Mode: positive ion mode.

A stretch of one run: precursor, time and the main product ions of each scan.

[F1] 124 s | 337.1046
337.1060 100
241.0636 5
335.1846 5
217.0492 5
242.0446 5
279.0499 4
236.8795 4
290.0097 4
296.0289 4
235.1396 4
319.0750 4
291.1276 4
160.0297 4
288.9356 4
299.0752 4
314.9832 4
132.9855 3
316.8896 3
321.2733 3
235.0512 3
335.3369 3
281.1715 3
335.1513 3
182.0835 3
317.1339 3
80.9436 2
300.0125 2
84.9588 2

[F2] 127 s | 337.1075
337.1076 100
116.0725 11
335.1298 9
293.1537 9
264.1215 9
307.1155 8
186.9314 8
267.0802 8
163.1248 7
182.0836 7
335.1863 7
258.0187 6
276.8714 6
155.1071 6
158.0864 6
158.9895 6
161.0784 6
216.9974 6
229.0793 6
272.9972 6
277.1764 5
180.0164 5
307.1678 5
241.0416 4
254.9247 4
222.1125 4

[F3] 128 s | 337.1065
337.1027 100
260.1072 15
300.1157 13
307.1345 12
241.0555 11
106.0366 10
126.1325 10
210.8957 8
317.1078 7
335.1555 7
174.9804 7
219.0367 6
219.0617 6
308.1518 4

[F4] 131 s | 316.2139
316.2147 100
102.0914 43
123.1179 10
149.0574 8
184.1721 6
133.0485 5
84.0775 4
199.1847 3
105.0347 3
245.1221 2
123.1000 2
255.1660 2
179.0695 2
245.0610 2
86.0991 2
103.0933 2
280.1552 2
115.0048 2
114.0929 2
135.1221 2
158.0752 2
201.1263 2
212.9688 1
111.0909 1
132.1013 1
228.1094 1
281.1868 1
196.1121 1

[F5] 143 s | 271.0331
271.0350 100
156.0125 68
269.1405 20
160.9252 15
255.1572 15
195.0551 14
143.0763 13
257.0859 13
108.0438 12
206.1198 12
211.1457 12
198.9662 12
220.0334 12
229.9450 11
237.1200 11
97.1073 11
223.0521 10
179.0690 9
199.1891 9
196.0963 9
252.1778 9
109.0510 9
154.0524 9
253.2132 9
235.1723 8
226.0457 8
136.1083 7
161.0955 7

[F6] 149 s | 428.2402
122.0813 100
104.0684 37
182.0734 22
285.1493 18
286.1549 18
136.0730 17
137.0776 17
409.2236 17
339.0746 14
214.9765 13
132.0987 13
196.1088 13
109.0296 12
123.0865 12
231.0565 12
323.9546 12
187.0935 12
259.0952 11
191.0982 10
215.0680 10
229.0482 10
311.2118 10
163.0852 10
164.0817 10
165.0726 10
136.1149 9
331.1929 9
359.0940 9

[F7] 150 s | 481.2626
481.2629 100
479.1494 3
471.1455 3
151.0823 3
302.1211 2
86.0974 2
189.1440 2
215.1495 2
438.2323 2
145.0699 2
407.1601 2
322.1179 2
377.0957 2
478.3130 2
479.3172 2
267.2073 2
202.0832 2
438.1116 2
123.0449 2
241.1357 2
300.0466 2
359.1435 2
412.7103 2
422.0005 2
479.2099 2
359.0292 2
187.1595 2
192.9189 2

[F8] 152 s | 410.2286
410.2322 100
261.1666 12
86.0969 11
393.2055 11
359.0024 10
122.0607 9
85.0701 9
252.1190 9
293.1110 9
137.1021 9
208.0984 9
390.1623 9
274.1276 8
393.2910 8
147.0910 7
246.1420 7
339.1419 7
124.0956 7
214.1060 7
250.1687 7
176.0686 7
199.1213 7
217.1150 7
230.1258 7
238.0477 7
286.1462 7
399.1798 7
152.0911 6

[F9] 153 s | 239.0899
239.0892 100
163.1106 12
85.1028 11
161.0574 10
145.0663 10
116.9779 10
181.0484 10
211.0891 9
120.0788 9
146.0742 8
109.0999 7
165.0524 7
152.1053 7
131.9744 4

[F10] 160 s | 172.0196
139.0196 100
121.0088 36
148.0210 31
149.0040 26
167.0158 19
130.0077 16
147.0251 14
78.9962 13
150.0170 11
172.0171 11
104.0035 10
131.9312 8
141.0337 8
100.9926 7
167.9463 7
97.0100 6
155.0367 6
125.0941 5

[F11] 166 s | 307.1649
289.1533 100
307.1679 51
290.1526 32
150.0575 16
164.0728 15
272.1225 14
291.1464 11
230.1174 8
108.0444 8
122.0577 7
138.0944 5
262.1479 5
216.1346 5
151.0563 5
216.1213 5
259.0888 5
305.1810 5
152.0755 4
234.1124 4
139.1098 4
173.0816 4
197.1334 4
261.1600 4
193.1408 4
195.0187 4
290.1024 4
240.1290 4
260.1218 4

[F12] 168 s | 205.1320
205.1327 100
178.1208 47
196.1344 6
179.1255 4
162.0767 3
163.0262 2
181.0821 2
142.0236 2
169.8640 2
187.1167 2
197.1344 1

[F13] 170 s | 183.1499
156.1384 100
183.1509 69
85.0666 15
161.0992 11
157.1379 9
79.0209 8
164.0707 5
131.9769 3
137.0941 3
154.8762 3
143.0857 3
163.1175 3
159.9712 3
148.9723 3
155.8681 3
166.1373 3
107.0845 2
125.9626 2
77.0373 2
113.9622 2
115.0042 2
166.1653 2
166.1144 2
139.0792 2
141.9715 2
179.1099 2
100.0714 2
155.1336 2

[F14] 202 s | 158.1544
158.1558 100
116.9876 21
125.0036 13
98.9729 11
125.0281 10
117.0877 8
84.0859 7
90.9471 7
102.0919 7
114.0904 7
134.9932 7
140.0317 6
131.0836 6
152.9665 5

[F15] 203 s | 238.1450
238.1469 100
178.1242 35
179.1290 13
81.0732 11
96.0921 8
203.0810 7
166.0770 7
109.0666 6
116.9785 6
173.1005 6
117.9868 3

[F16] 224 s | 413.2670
413.2726 100
398.2896 17
271.2403 16
85.0279 15
231.1165 14
247.8341 13
147.1156 12
119.0853 10
197.9970 10
217.0901 10
411.2182 10
397.3173 9
143.0861 9
187.1450 9
244.9233 8
344.1756 8
339.2750 8
411.2896 7
395.3085 7
328.2715 5

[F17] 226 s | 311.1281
311.1286 100
142.9430 17
123.1165 16
176.1143 13
179.0713 13
258.1672 12
292.2151 12
187.1324 11
179.1433 11
127.0732 10
109.1029 10
99.0751 9
108.0855 9
309.2371 9
189.1266 8
155.1077 8
211.0853 8
122.1074 7
213.1488 7
245.1515 7
293.1785 7
267.1434 7
135.0778 6
143.9325 6
249.1829 6
165.1188 6
211.2020 5

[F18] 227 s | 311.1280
311.1281 100
142.9426 15
219.1359 14
203.0925 13
155.1454 12
97.0670 11
152.0872 11
292.0989 10
97.0923 10
84.0422 9
107.0843 9
189.1148 9
229.1572 9
254.1294 9
109.1046 8
115.0770 8
183.1354 8
243.1629 8
187.1102 7
157.0897 7
223.1285 7
295.2152 7
149.0573 7
175.1138 6
277.0966 6

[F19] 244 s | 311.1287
311.1288 100
142.9364 25
171.1229 7
172.0622 7
279.2314 5
171.1045 5
274.1931 5
139.0738 4
193.0821 4
225.1112 4
85.0265 4
123.0824 4
309.1600 4
263.2017 4
265.2144 4
135.0755 3
189.1123 3
277.2254 3
188.1132 3
252.1912 3
274.0869 2

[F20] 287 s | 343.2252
343.2236 100
165.0934 10
159.0815 9
341.2113 9
109.0605 8
341.1902 8
180.1334 7
229.1902 7
329.1949 7
232.8708 6
226.9709 5

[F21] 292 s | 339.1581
339.1590 100
142.9378 26
337.1098 9
225.0733 5
87.0438 5
151.0763 4
205.1704 4
121.0905 4
137.0592 4
95.0783 3
223.0950 3
337.1576 3
337.1932 3
144.9350 2
279.2440 2
336.7515 2
215.0851 2

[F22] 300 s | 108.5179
96.0092 100
86.9987 58
97.0093 35
105.0098 31
95.0117 29
86.0043 28
87.0615 13

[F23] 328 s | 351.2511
351.2515 100
123.0784 13
193.1584 12
349.2674 11
136.9866 10
149.0233 10
152.1148 10
302.3452 8

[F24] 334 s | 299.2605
299.2606 100
235.2410 17
125.1317 15
263.2351 13
281.2491 13
297.1164 12
245.2370 11
189.1730 10
275.1588 9
253.2515 9
83.0851 9
222.1969 9
113.0968 8
185.1473 8
280.2071 8
292.2385 8
169.9484 8
242.0323 8
225.0336 7
275.2613 7
281.1548 7
165.1212 7
207.1817 7
253.2703 7
282.2193 7
94.0733 7
101.0584 7
173.9773 7

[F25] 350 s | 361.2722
361.2727 100
359.2803 9
155.0714 5
358.7601 5
281.1884 5

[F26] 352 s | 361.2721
361.2720 100
359.2710 11
189.1305 4
258.1569 3
283.8434 3
193.9963 3
176.9897 3
257.0672 2
341.2775 2
116.9930 2
171.0786 2
134.9953 2
198.1248 2
302.0233 2

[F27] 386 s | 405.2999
405.3058 100
109.0948 14
403.2668 12
403.2003 11
381.7179 10
337.2160 8
142.1052 8
301.2380 7
291.1540 7
205.1217 5

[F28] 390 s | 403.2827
403.2815 100
197.0841 4
269.1723 3
123.0371 3
169.0868 3
359.2423 3
273.1031 2
282.9180 2
181.0826 2
117.0578 2
79.0517 2
274.1067 2

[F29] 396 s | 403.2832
403.2853 100
97.0684 9
159.1344 8
176.1155 8
363.2269 7
153.0200 6
401.2927 6
244.8172 5
345.1650 5

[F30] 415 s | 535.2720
535.2707 100
419.2246 40
447.2212 31
435.2560 28
405.2066 19
433.2023 15
391.1957 15
448.2307 13
389.1836 12
507.2747 11
434.2409 11
449.2346 11
420.2173 10
506.2242 10
390.1846 9
508.2784 7
375.1619 7
405.1685 7
437.2686 7
418.2053 7
392.2018 6
403.1882 6
407.2353 6
266.0732 6
461.2215 5
491.2179 5
378.1829 5
432.1931 5

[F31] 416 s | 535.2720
535.2675 100
435.2514 17
406.2104 16
433.1978 14
419.2131 13
437.2625 12
507.2776 11
436.2632 11
508.2451 10
391.1914 9
449.2627 9
434.2018 9
447.2460 9
509.2944 9
403.1919 9
449.2198 9
324.1545 8
434.2394 8
421.2357 8
435.2167 7
448.2234 7
450.2372 6
223.0611 6
405.2109 6
407.2291 6
436.2117 6
420.1947 6
417.2247 5

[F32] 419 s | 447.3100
447.3087 100
322.1942 9
169.0944 6
427.3572 6
444.2837 6
140.0683 6
179.0686 6
137.0943 5
335.2185 5
85.0992 5
189.0961 4
223.1697 4
445.3348 4
131.0904 4
427.2469 4
277.1474 4
403.1816 3

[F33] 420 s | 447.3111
447.3090 100
79.0543 5
140.0769 5
241.0144 5
91.0543 5
302.1389 4
128.1044 4
199.1163 4
130.0261 3
131.0864 3
153.0569 3

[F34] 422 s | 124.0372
124.0373 100
95.5054 11

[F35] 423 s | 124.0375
124.0363 100
117.9608 16

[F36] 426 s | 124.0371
124.0891 100
124.0375 40
123.9617 5
123.0783 4

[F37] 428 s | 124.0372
124.0864 100
124.0386 26
123.0904 23

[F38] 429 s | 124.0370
124.0379 100
108.0776 12

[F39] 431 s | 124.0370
124.0385 100
122.0199 27

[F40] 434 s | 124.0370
124.0364 100
79.0537 24

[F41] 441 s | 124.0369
124.0364 100
115.9637 50

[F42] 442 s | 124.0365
124.0880 100
124.0386 28
123.0928 16
123.0758 5
124.1666 4

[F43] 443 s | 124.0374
124.0372 100
115.9645 19

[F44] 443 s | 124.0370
124.0379 100
83.0589 18

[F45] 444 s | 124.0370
124.0862 100
123.0910 17
124.0393 14
123.1184 7
124.0200 4

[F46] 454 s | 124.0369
124.0379 100
83.0590 98

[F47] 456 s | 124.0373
124.0392 100
83.0610 25

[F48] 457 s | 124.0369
124.0855 100
124.0354 17
123.0901 14
123.9632 5

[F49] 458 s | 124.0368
124.0353 100
83.0644 24

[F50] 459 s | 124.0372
124.0371 100
83.0616 23

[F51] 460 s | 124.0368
124.0367 100
99.3887 16
